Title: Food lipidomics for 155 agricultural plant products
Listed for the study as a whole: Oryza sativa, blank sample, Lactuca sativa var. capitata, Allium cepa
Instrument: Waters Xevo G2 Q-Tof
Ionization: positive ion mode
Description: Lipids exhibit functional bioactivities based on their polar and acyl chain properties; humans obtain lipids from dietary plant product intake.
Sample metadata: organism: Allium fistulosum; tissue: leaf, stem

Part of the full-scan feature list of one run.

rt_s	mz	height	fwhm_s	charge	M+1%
616	167.033	3.9e2	1	-	-
616	1042.712	3.1e2	3	-	-
616	671.463	2.9e2	5	-	-
616	392.294	4.3e2	1	-	-
617	118.085	6.0e2	2	-	-
617	536.426	3.1e2	3	-	-
617	758.575	2.8e2	4	-	-
617	716.513	2.9e2	2	-	-
618	167.037	3.6e2	2	-	-
618	872.572	4.0e2	2	-	-
618	1011.944	2.6e2	3	-	-
618	714.507	7.6e2	4	-	-
618	688.467	6.1e2	2	-	-
618	169.135	3.5e2	4	-	-
618	998.896	7.9e2	2	-	-
618	536.435	3.5e2	3	-	-
618	691.520	2.9e2	2	-	-
619	999.915	5.6e2	3	-	-
619	859.803	3.8e2	2	-	-
619	832.891	3.8e2	2	-	-
619	899.831	3.6e2	2	-	-
619	894.559	2.9e2	7	-	-
620	998.932	4.7e2	2	-	-
620	782.566	3.1e2	4	-	-
620	998.918	5.1e2	4	-	-
620	147.929	1.1e3	3	-	-
620	1315.380	6.7e2	2	-	-
620	1206.091	4.0e2	9	-	-
620	1011.897	4.0e2	2	-	-
620	338.344	3.8e2	4	-	-
620	710.468	3.4e2	4	-	-
620	125.106	2.9e2	1	-	-
620	693.443	3.4e2	12	-	-
621	149.933	7.6e2	11	-	-
621	129.099	5.9e2	2	-	-
621	894.530	3.7e2	2	-	-
621	279.090	3.1e2	6	-	-
621	171.147	4.9e2	3	-	-
621	129.103	4.4e2	10	-	-
621	962.912	3.0e2	8	-	-
621	999.902	2.9e2	3	-	-
622	961.927	6.9e2	6	-	-
623	649.688	8.3e2	7	1	68
623	1205.056	6.3e2	5	1	80
623	832.864	3.5e2	6	-	-
624	1015.745	1.3e3	7	1	76
624	681.628	1.2e3	7	1	34
624	931.827	8.9e2	6	-	-
624	833.888	4.2e2	7	-	-
624	970.889	3.8e2	9	-	-
624	872.587	3.7e2	4	-	-
624	156.111	2.7e2	7	-	-
624	1206.070	9.4e2	7	1	35
624	688.487	6.9e2	9	1	45
624	681.638	6.0e2	6	-	-
624	682.651	4.4e2	8	-	-
624	699.673	3.0e2	7	-	-
624	943.869	2.6e2	5	-	-
625	892.799	7.6e2	8	-	-
625	631.595	6.4e2	6	-	-
625	907.758	3.6e2	7	1	76
626	986.916	5.3e2	8	-	-
626	1205.084	5.2e2	5	-	-
626	967.856	4.8e2	8	-	-
626	915.885	3.2e2	8	-	-
626	982.912	3.2e2	7	-	-
626	900.845	2.7e2	8	-	-
626	954.923	2.6e2	7	-	-
627	690.506	6.8e2	9	-	-
627	888.756	5.1e2	6	-	-
627	954.896	4.1e2	6	-	-
627	955.885	3.7e2	8	-	-
628	824.834	3.5e2	3	-	-
628	979.733	4.4e2	4	-	-
629	832.879	6.0e2	11	-	-
629	915.848	4.5e2	4	-	-
629	692.516	3.8e2	3	-	-
629	1003.732	2.8e2	4	-	-
629	536.439	3.9e2	5	-	-
630	770.765	2.7e2	1	-	-
630	978.688	6.4e2	2	-	-
630	714.509	5.0e2	2	-	-
630	871.588	4.9e2	11	-	-
630	939.889	4.3e2	4	-	-
630	1205.058	3.7e2	2	-	-
630	907.785	2.8e2	8	-	-
631	241.203	6.0e2	2	-	-
631	129.102	4.8e2	3	-	-
631	824.816	5.5e2	5	-	-
631	893.539	4.4e2	3	-	-
631	118.086	3.0e2	4	-	-
631	980.917	5.9e2	3	-	-
631	872.570	6.9e2	8	-	-
631	167.034	4.8e2	2	-	-
631	980.885	4.1e2	3	-	-
631	716.524	3.0e2	4	-	-
631	1219.025	2.8e2	3	-	-
632	689.495	4.5e2	1	-	-
632	915.888	3.2e2	2	-	-
632	207.157	2.6e2	11	-	-
632	1020.920	2.6e2	2	-	-
632	912.876	7.0e2	2	-	-
632	938.885	6.2e2	1	-	-
632	771.786	5.8e2	1	-	-
632	758.580	3.8e2	4	-	-
632	1019.937	3.8e2	3	-	-
632	338.343	5.0e2	2	-	-
632	392.289	4.3e2	4	-	-
632	927.859	8.4e2	2	-	-
632	1220.049	3.9e2	3	-	-
633	978.870	7.0e2	3	-	-
633	688.478	4.1e2	5	-	-
633	718.757	2.8e2	3	-	-
633	712.488	2.9e2	3	-	-
633	690.522	7.2e2	1	-	-
633	865.869	6.1e2	3	-	-
633	966.917	1.2e3	1	-	-
633	714.513	5.7e2	5	-	-
633	980.927	4.7e2	2	-	-
634	167.031	6.5e2	3	-	-
634	1004.950	4.9e2	3	-	-
634	691.502	4.4e2	2	-	-
634	892.523	4.0e2	2	-	-
634	147.931	1.2e3	9	-	-
634	912.854	2.9e2	3	-	-
634	888.867	2.8e2	2	-	-
634	825.801	2.8e2	3	-	-
634	1013.963	4.0e2	2	-	-
634	171.147	4.0e2	5	-	-
634	928.889	3.6e2	2	-	-
634	1058.781	3.4e2	2	-	-
635	279.157	1.0e3	1	-	-
635	1220.027	3.6e2	4	-	-
635	190.956	1.2e3	3	-	-
635	1007.921	4.0e2	6	1	69
635	129.101	4.4e2	3	-	-
635	1056.779	2.7e2	3	-	-
635	692.517	2.6e2	2	-	-
635	715.519	3.9e2	2	-	-
635	392.283	3.5e2	3	-	-
635	1008.946	3.3e2	5	-	-
636	745.763	4.8e2	1	-	-
636	1012.930	3.8e2	2	-	-
637	968.912	6.7e2	2	1	56
637	874.893	4.9e2	5	-	-
637	833.880	3.9e2	1	-	-
637	1206.062	3.0e2	5	-	-
637	744.740	5.6e2	3	-	-
637	690.509	4.2e2	2	-	-
637	782.566	3.1e2	1	-	-
637	893.543	5.1e2	2	-	-
637	1219.032	2.7e2	2	-	-
637	871.568	7.1e2	3	-	-
637	207.152	3.3e2	2	-	-
637	975.921	2.8e2	5	-	-
638	888.855	2.6e2	5	-	-
638	1205.064	3.5e2	1	-	-
638	716.520	3.0e2	3	-	-
638	111.089	2.6e2	5	-	-
638	968.899	6.4e2	6	-	-
638	241.201	3.3e2	3	-	-
638	689.500	3.0e2	2	-	-
639	139.123	2.9e2	2	-	-
639	929.861	2.8e2	3	-	-
639	771.790	2.8e2	3	-	-
639	744.755	4.4e2	1	1	57
639	1016.744	4.2e2	5	-	-
639	863.855	5.0e2	1	-	-
639	907.896	4.9e2	1	-	-
639	129.100	4.2e2	3	-	-
639	972.859	3.7e2	2	-	-
639	130.051	3.5e2	2	-	-
640	188.956	8.4e2	2	-	-
640	427.380	4.6e2	4	-	-
640	894.546	3.9e2	1	-	-
640	1017.753	7.0e2	5	-	-
640	1015.740	6.4e2	3	-	-
640	940.860	4.0e2	1	-	-
640	1052.996	3.2e2	2	-	-
640	636.642	4.4e2	2	-	-
640	906.865	4.0e2	2	-	-
640	901.849	3.2e2	2	-	-
640	714.515	9.8e2	3	-	-
640	1017.715	3.6e2	4	-	-
640	969.891	3.6e2	2	-	-
641	1218.921	5.7e2	2	-	-
641	981.900	3.0e2	2	-	-
641	715.507	2.9e2	4	-	-
641	905.893	9.9e2	4	-	-
641	190.958	8.0e2	5	-	-
641	1069.738	4.4e2	4	-	-
641	867.879	3.0e2	3	-	-
641	956.735	2.6e2	4	-	-
641	906.879	1.0e3	3	1	31
641	619.622	7.0e2	3	-	-
641	936.889	4.0e2	2	-	-
642	693.433	3.9e2	3	-	-
642	207.158	3.9e2	3	-	-
642	689.483	3.5e2	3	-	-
642	905.879	1.0e3	4	-	-
642	1020.889	8.9e2	5	-	-
642	1217.929	8.2e2	4	1	74
642	619.613	5.9e2	3	-	-
642	171.145	3.8e2	2	-	-
642	972.879	3.6e2	2	-	-
642	915.879	3.0e2	4	-	-
643	981.878	7.6e2	2	-	-
643	905.849	7.4e2	2	-	-
643	1217.903	5.8e2	2	-	-
643	1215.935	4.7e2	2	-	-
643	167.029	2.9e2	4	-	-
643	871.586	1.0e3	1	1	51
643	955.714	7.4e2	3	-	-
643	867.848	6.0e2	3	-	-
643	338.340	4.6e2	6	-	-
643	1068.755	3.3e2	2	-	-
643	878.875	3.0e2	2	-	-
643	973.896	3.0e2	2	-	-
643	900.854	2.9e2	3	-	-
643	953.717	2.8e2	3	-	-
643	893.519	2.8e2	2	-	-
644	953.728	4.3e2	5	1	48
644	1038.943	3.9e2	2	-	-
644	1129.112	3.7e2	2	-	-
644	962.900	3.3e2	1	-	-
644	620.608	3.1e2	3	-	-
644	190.963	5.9e2	3	-	-
644	1052.960	2.8e2	4	-	-
644	690.523	2.8e2	2	-	-
644	1019.892	9.8e2	5	-	-
644	688.495	7.3e2	3	-	-
644	981.888	3.2e2	2	-	-
644	156.114	3.0e2	2	-	-
644	1217.957	6.3e2	5	-	-
644	758.560	3.2e2	2	-	-
645	536.431	2.9e2	3	-	-
645	1127.071	1.2e3	3	-	-
645	1129.052	7.5e2	4	-	-
645	167.036	5.5e2	3	-	-
645	871.566	4.3e2	1	-	-
645	973.875	3.9e2	2	-	-
645	1129.072	7.1e2	2	-	-
645	1217.918	3.9e2	2	-	-
645	183.146	2.7e2	2	-	-
645	981.869	2.7e2	1	-	-
645	199.170	3.8e2	1	-	-
646	866.865	1.1e3	1	-	-
646	690.506	6.4e2	4	-	-
646	1020.864	4.9e2	2	-	-
646	710.465	3.1e2	2	-	-
646	1130.053	2.7e2	2	-	-
646	188.958	1.1e3	16	-	-
646	927.885	4.7e2	2	-	-
646	427.384	2.6e2	2	-	-
646	575.494	5.0e2	2	-	-
646	758.580	3.2e2	3	-	-
646	893.514	2.9e2	2	-	-
647	111.094	4.8e2	3	-	-
647	129.103	4.7e2	3	-	-
647	207.157	5.1e2	1	-	-
648	914.898	2.9e2	3	-	-
648	149.932	1.1e3	19	-	-
648	279.156	4.2e2	3	-	-
648	1020.947	2.6e2	3	-	-
649	241.201	5.1e2	2	-	-
649	279.165	4.0e2	5	-	-
649	691.508	3.8e2	2	-	-
649	191.070	3.7e2	1	-	-
649	758.550	3.7e2	1	-	-
649	893.550	3.0e2	2	-	-
649	979.927	4.8e2	2	-	-
649	714.527	3.0e2	3	-	-
649	917.882	5.9e2	3	-	-
649	671.473	2.6e2	3	-	-
650	149.024	1.1e3	2	-	-
650	171.150	4.4e2	2	-	-
650	392.283	6.8e2	2	-	-
650	129.101	3.8e2	4	-	-
650	111.091	2.9e2	3	-	-
650	917.866	5.2e2	2	-	-
651	712.490	3.4e2	3	-	-
651	689.494	2.6e2	2	-	-
651	118.087	4.1e2	16	-	-
651	536.449	3.7e2	1	-	-
651	916.867	9.4e2	4	-	-
651	996.921	5.5e2	2	-	-
651	125.109	3.9e2	3	-	-
651	988.916	3.5e2	3	-	-
652	721.748	2.8e2	1	-	-
652	904.890	2.6e2	1	-	-
652	1043.762	4.5e2	1	-	-
653	916.901	8.7e2	3	-	-
653	957.939	3.4e2	3	-	-
653	338.338	6.1e2	2	-	-
653	167.035	5.8e2	2	-	-
653	392.286	3.1e2	1	-	-
653	149.931	9.8e2	5	-	-
653	1044.957	2.7e2	4	1	65
653	995.921	1.0e3	2	-	-
653	147.935	5.9e2	2	-	-
653	1043.777	4.6e2	3	-	-
653	988.932	3.6e2	3	1	73
653	1046.761	3.0e2	2	-	-
653	427.376	2.7e2	3	-	-
654	1044.781	5.7e2	2	-	-
654	893.538	3.4e2	2	-	-
654	199.169	3.0e2	4	-	-
654	872.606	2.8e2	2	-	-
654	916.882	8.0e2	5	-	-
654	575.504	4.1e2	2	-	-
654	720.773	3.3e2	1	-	-
654	982.933	3.1e2	4	-	-
654	279.160	6.5e2	2	-	-
654	871.586	5.5e2	2	-	-
654	677.710	5.5e2	4	-	-
654	392.297	5.1e2	2	-	-
654	1046.784	4.2e2	3	-	-
654	904.884	1.0e3	3	1	86
654	696.755	2.6e2	2	-	-
655	188.959	7.9e2	6	-	-
655	981.933	4.1e2	1	-	-
655	995.931	1.1e3	2	-	-
655	957.906	7.2e2	2	-	-
655	199.174	3.4e2	3	-	-
655	169.134	2.8e2	4	-	-
655	118.089	2.6e2	2	-	-
655	339.339	4.6e2	2	-	-
655	905.841	4.1e2	1	-	-
655	183.101	3.1e2	1	-	-
655	864.853	2.8e2	3	-	-
655	1043.779	5.7e2	2	-	-
655	720.752	3.5e2	3	-	-
655	125.107	3.4e2	2	-	-
656	170.127	7.7e2	2	-	-
656	688.490	7.5e2	3	-	-
656	1045.762	6.3e2	5	-	-
656	980.920	7.5e2	5	-	-
656	690.505	6.4e2	4	-	-
656	167.038	4.7e2	2	-	-
656	167.033	3.8e2	3	-	-
656	1372.470	3.5e2	2	-	-
656	1005.743	3.4e2	1	-	-
656	171.151	3.0e2	2	-	-
657	915.868	1.3e3	5	-	-
657	714.512	4.7e2	4	-	-
657	338.340	4.4e2	3	-	-
657	1043.759	4.1e2	2	-	-
657	995.952	2.7e2	2	-	-
657	950.919	3.1e2	2	-	-
657	695.750	8.9e2	7	-	-
657	678.713	5.0e2	1	-	-
657	129.105	4.2e2	9	-	-
657	241.205	3.9e2	5	-	-
657	758.567	3.7e2	3	-	-
657	673.480	3.2e2	2	-	-
657	894.547	2.9e2	4	-	-
657	996.938	2.8e2	2	-	-
657	735.775	2.7e2	3	-	-
658	858.795	3.0e2	2	-	-
658	690.473	2.9e2	2	-	-
659	714.498	6.0e2	4	-	-
659	1045.750	5.0e2	2	-	-
659	171.153	4.6e2	2	-	-
659	715.520	3.4e2	3	-	-
659	111.093	3.4e2	2	-	-
659	747.788	4.8e2	2	-	-
659	139.124	4.4e2	1	-	-
659	871.585	4.3e2	2	-	-
659	691.501	3.4e2	2	-	-
659	338.343	2.8e2	2	-	-
660	956.894	3.9e2	2	-	-
660	872.567	4.3e2	3	-	-
660	690.503	6.2e2	3	-	-
660	338.337	2.9e2	4	-	-
660	190.960	6.4e2	3	-	-
661	118.089	5.2e2	2	-	-
661	419.314	3.7e2	1	-	-
661	893.546	3.1e2	3	-	-
661	716.530	3.0e2	2	-	-
661	746.777	5.7e2	2	-	-
661	694.763	2.8e2	2	-	-
661	279.162	5.0e2	4	-	-
661	715.504	3.0e2	2	-	-
661	892.542	2.8e2	2	-	-
661	747.732	3.8e2	2	-	-
662	139.044	5.5e2	2	-	-
662	129.100	3.7e2	2	-	-
662	167.037	3.8e2	3	-	-
662	746.766	3.4e2	2	-	-
663	893.885	4.3e2	3	-	-
663	871.569	4.3e2	2	-	-
663	575.492	3.9e2	2	-	-
663	712.493	3.9e2	8	-	-
663	207.158	3.3e2	8	-	-
663	694.737	4.8e2	2	-	-
663	692.523	3.0e2	2	-	-
663	167.029	4.4e2	2	-	-
663	171.147	3.6e2	4	-	-
663	871.552	3.1e2	2	-	-
664	995.914	5.6e2	3	-	-
